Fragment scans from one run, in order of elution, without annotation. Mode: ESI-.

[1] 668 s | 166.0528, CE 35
166.053/999; 79.956/353; 80.964/31

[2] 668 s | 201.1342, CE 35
156.076/999; 114.054/529; 201.134/328; 131.081/224; 78.957/128; 113.071/77; 63.965/70

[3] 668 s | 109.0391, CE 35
67.017/999; 83.012/979; 65.428/749; 52.551/616; 87.564/613; 63.536/606; 64.007/596; 74.725/567; 58.740/560

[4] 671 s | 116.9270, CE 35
116.927/999; 99.924/208; 73.028/12

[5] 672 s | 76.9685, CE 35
76.968/999; 59.966/6

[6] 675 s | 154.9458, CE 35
154.946/999; 76.969/9

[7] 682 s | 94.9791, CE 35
76.968/999; 94.979/438

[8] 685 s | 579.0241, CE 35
158.924/999; 78.957/910; 111.018/633; 402.993/320; 96.968/286; 384.983/280; 272.956/249; 323.027/196; 254.991/176; 305.016/158; 211.000/69; 192.989/66; 290.966/62; 554.508/42; 176.933/37

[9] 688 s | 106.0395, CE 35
106.039/999; 65.013/141; 64.018/80; 75.076/27

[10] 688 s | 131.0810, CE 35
131.081/999; 87.044/57; 85.064/25

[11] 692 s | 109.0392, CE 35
67.017/999; 83.012/925; 70.148/806; 91.155/720; 106.311/710; 53.759/680; 100.144/675; 79.411/620; 62.671/613; 58.569/599

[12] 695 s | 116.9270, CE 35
116.927/999; 99.924/207; 73.028/37; 60.992/15

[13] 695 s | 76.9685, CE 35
76.968/999; 59.966/5

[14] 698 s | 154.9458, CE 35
154.946/999; 76.968/8

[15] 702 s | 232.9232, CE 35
214.912/999; 232.923/674; 130.166/17

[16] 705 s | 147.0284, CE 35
147.027/999; 87.007/740; 120.399/465; 85.580/406; 73.538/378; 56.869/357

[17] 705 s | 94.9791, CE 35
76.968/999; 94.979/423

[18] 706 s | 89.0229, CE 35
89.023/999; 85.016/61; 73.010/57; 64.990/54; 58.953/50; 64.047/50

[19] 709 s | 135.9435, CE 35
109.940/999; 135.944/638; 109.039/64; 96.031/37; 91.022/35

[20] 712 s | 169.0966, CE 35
169.097/999; 125.096/81; 71.012/44; 74.901/30; 59.015/28

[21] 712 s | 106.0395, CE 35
106.039/999; 65.013/140; 64.018/81; 63.867/25; 57.127/23; 63.789/21; 67.484/20

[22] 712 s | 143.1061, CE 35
143.106/999; 99.044/123; 51.040/28

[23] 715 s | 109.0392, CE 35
106.915/999; 78.797/962; 71.927/900; 80.407/891; 88.634/873; 75.814/806; 58.866/761

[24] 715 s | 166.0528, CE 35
166.053/999; 79.956/363; 80.964/34

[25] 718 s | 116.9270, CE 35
116.927/999; 99.924/210; 73.028/10; 60.992/8

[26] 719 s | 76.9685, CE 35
76.969/999; 59.966/6

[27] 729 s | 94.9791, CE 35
76.968/999; 94.979/442

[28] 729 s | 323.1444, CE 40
89.023/999; 143.081/784; 101.023/613; 71.012/528; 59.012/485; 119.033/263; 72.992/140; 296.905/116; 113.023/116; 323.144/102; 85.028/84; 66.913/78; 80.068/69; 55.960/61

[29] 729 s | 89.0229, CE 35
89.023/999; 62.767/51; 65.472/49; 51.978/42

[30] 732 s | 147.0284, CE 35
147.027/999; 87.007/870; 61.987/859; 124.934/712; 52.008/552; 57.082/526

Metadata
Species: Mus musculus
Instrument: Thermo Q Exactive Orbitrap
Method: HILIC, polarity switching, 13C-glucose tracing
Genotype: Akita (diabetic dam)
Material: placenta
Run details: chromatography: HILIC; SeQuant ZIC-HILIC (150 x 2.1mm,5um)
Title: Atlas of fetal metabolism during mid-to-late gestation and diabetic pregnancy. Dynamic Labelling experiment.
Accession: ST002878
